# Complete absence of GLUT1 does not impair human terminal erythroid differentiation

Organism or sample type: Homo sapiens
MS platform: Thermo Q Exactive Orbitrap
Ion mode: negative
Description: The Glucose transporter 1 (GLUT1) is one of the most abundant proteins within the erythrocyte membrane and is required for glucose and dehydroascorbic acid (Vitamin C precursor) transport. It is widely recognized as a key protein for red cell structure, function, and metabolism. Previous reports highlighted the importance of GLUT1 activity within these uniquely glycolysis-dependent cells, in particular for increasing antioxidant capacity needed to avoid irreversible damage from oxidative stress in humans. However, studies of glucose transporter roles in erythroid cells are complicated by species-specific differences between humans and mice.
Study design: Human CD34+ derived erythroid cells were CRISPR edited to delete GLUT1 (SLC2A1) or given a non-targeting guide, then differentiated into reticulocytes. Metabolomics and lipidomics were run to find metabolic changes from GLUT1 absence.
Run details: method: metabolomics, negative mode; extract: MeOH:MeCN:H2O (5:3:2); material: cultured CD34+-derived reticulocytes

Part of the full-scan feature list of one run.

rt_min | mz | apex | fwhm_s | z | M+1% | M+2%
0.70 | 638.9104 | 2.7e4 | 4 | - | - | -
0.70 | 181.0083 | 2.6e4 | 6 | - | - | -
0.70 | 474.9038 | 2.6e4 | 4 | - | - | -
0.70 | 469.0289 | 2.5e4 | 5 | - | - | -
0.70 | 582.9800 | 2.4e4 | 5 | - | - | -
0.70 | 652.9258 | 2.4e4 | 5 | - | - | -
0.70 | 624.8945 | 2.4e4 | 4 | - | - | -
0.70 | 650.9676 | 2.4e4 | 5 | - | - | -
0.70 | 392.9010 | 2.4e4 | 6 | - | - | -
0.70 | 496.9277 | 2.3e4 | 5 | - | - | -
0.70 | 567.0058 | 2.3e4 | 4 | - | - | -
0.70 | 594.9048 | 2.2e4 | 4 | - | - | -
0.70 | 606.9622 | 2.2e4 | 4 | - | - | -
0.70 | 610.8788 | 2.1e4 | 4 | - | - | -
0.70 | 620.9778 | 2.0e4 | 4 | - | - | -
0.70 | 460.8885 | 1.9e4 | 6 | - | - | -
0.70 | 398.9507 | 1.9e4 | 6 | - | - | -
0.70 | 666.9414 | 1.8e4 | 5 | - | - | -
0.70 | 592.9464 | 1.8e4 | 5 | - | - | -
0.70 | 508.9845 | 1.7e4 | 4 | - | - | -
0.70 | 516.9505 | 1.7e4 | 5 | - | - | -
0.70 | 704.9401 | 1.7e4 | 5 | - | - | -
0.70 | 434.9478 | 1.6e4 | 5 | - | - | -
0.70 | 523.0004 | 1.6e4 | 4 | - | - | -
0.70 | 634.9934 | 1.5e4 | 5 | - | - | -
0.70 | 240.9519 | 1.5e4 | 6 | - | - | -
0.70 | 596.8632 | 1.5e4 | 6 | - | - | -
0.70 | 654.8843 | 1.5e4 | 4 | - | - | -
0.70 | 598.9536 | 1.5e4 | 5 | - | - | -
0.70 | 668.8999 | 1.5e4 | 5 | - | - | -
0.70 | 718.9552 | 1.4e4 | 4 | - | - | -
0.70 | 690.9248 | 1.4e4 | 4 | - | - | -
0.70 | 734.9295 | 1.4e4 | 4 | - | - | -
0.70 | 720.9145 | 1.4e4 | 4 | - | - | -
0.70 | 280.9478 | 1.4e4 | 6 | - | - | -
0.70 | 227.1007 | 1.4e4 | 5 | - | - | -
0.70 | 640.8681 | 1.4e4 | 4 | - | - | -
0.70 | 706.8991 | 1.3e4 | 4 | - | - | -
0.70 | 95.0235 | 1.3e4 | 4 | - | - | -
0.70 | 530.9041 | 1.3e4 | 4 | - | - | -
0.70 | 572.8809 | 1.3e4 | 5 | - | - | -
0.70 | 578.9309 | 1.2e4 | 4 | - | - | -
0.70 | 692.8832 | 1.2e4 | 4 | - | - | -
0.70 | 556.9456 | 1.1e4 | 3 | - | - | -
0.70 | 296.9219 | 1.1e4 | 7 | - | - | -
0.70 | 732.9708 | 1.1e4 | 3 | - | - | -
0.70 | 682.9154 | 1.1e4 | 3 | - | - | -
0.70 | 324.9530 | 1.0e4 | 6 | - | - | -
0.70 | 662.8940 | 1.0e4 | 4 | - | - | -
0.70 | 528.9137 | 1.0e4 | 5 | - | - | -
0.70 | 488.9588 | 9.9e3 | 3 | - | - | -
0.70 | 572.9197 | 9.4e3 | 3 | - | - | -
0.70 | 181.9754 | 9.3e3 | 7 | - | - | -
0.70 | 664.9825 | 9.3e3 | 4 | - | - | -
0.70 | 558.9043 | 9.1e3 | 3 | - | - | -
0.70 | 542.9300 | 9.0e3 | 3 | - | - | -
0.70 | 338.9688 | 8.9e3 | 3 | - | - | -
0.70 | 788.9001 | 7.5e3 | 2 | - | - | -
0.70 | 570.9629 | 7.4e3 | 2 | - | - | -
0.70 | 674.9503 | 7.3e3 | 3 | - | - | -
0.70 | 67.9863 | 7.2e3 | 4 | - | - | -
0.70 | 544.8890 | 6.8e3 | 4 | - | - | -
0.70 | 476.9012 | 5.8e3 | 3 | - | - | -
0.70 | 556.9068 | 3.3e4 | 5 | - | - | -
0.70 | 774.8860 | 7.5e3 | 3 | - | - | -
0.70 | 490.8775 | 6.3e3 | 4 | - | - | -
0.71 | 428.9762 | 9.4e3 | 4 | - | - | -
0.71 | 352.9447 | 9.3e3 | 3 | - | - | -
0.71 | 664.8508 | 8.5e3 | 5 | - | - | -
0.72 | 430.8986 | 3.4e4 | 7 | - | - | -
0.72 | 512.9014 | 3.3e4 | 5 | - | - | -
0.72 | 542.8911 | 3.1e4 | 5 | - | - | -
0.72 | 332.9582 | 2.6e4 | 6 | - | - | -
0.72 | 248.9965 | 2.5e4 | 7 | - | - | -
0.72 | 166.9926 | 2.4e4 | 11 | - | - | -
0.72 | 528.8753 | 2.4e4 | 6 | - | - | -
0.72 | 378.8852 | 2.4e4 | 7 | - | - | -
0.72 | 330.9999 | 2.0e4 | 6 | - | - | -
0.72 | 362.9486 | 1.8e4 | 6 | - | - | -
0.72 | 392.9402 | 1.6e4 | 6 | - | - | -
0.72 | 324.9134 | 1.4e4 | 6 | - | - | -
0.72 | 626.8530 | 1.3e4 | 4 | - | - | -
0.72 | 558.8651 | 1.2e4 | 5 | - | - | -
0.72 | 338.9289 | 1.2e4 | 5 | - | - | -
0.72 | 460.9268 | 1.2e4 | 5 | - | - | -
0.72 | 378.9241 | 1.2e4 | 6 | - | - | -
0.72 | 586.8967 | 1.1e4 | 5 | - | - | -
0.72 | 444.9511 | 1.1e4 | 4 | - | - | -
0.72 | 564.9152 | 1.0e4 | 5 | - | - | -
0.72 | 678.8672 | 9.8e3 | 5 | - | - | -
0.72 | 694.8406 | 9.7e3 | 4 | - | - | -
0.72 | 416.9198 | 9.3e3 | 8 | - | - | -
0.72 | 612.8371 | 9.2e3 | 5 | - | - | -
0.72 | 550.8784 | 8.8e3 | 7 | - | - | -
0.72 | 446.9101 | 8.4e3 | 4 | - | - | -
0.72 | 414.9609 | 8.3e3 | 4 | - | - | -
0.72 | 648.8771 | 8.2e3 | 4 | - | - | -
0.72 | 578.9094 | 7.7e3 | 4 | - | - | -
0.72 | 650.8354 | 7.6e3 | 3 | - | - | -
0.72 | 662.8693 | 7.0e3 | 2 | - | - | -
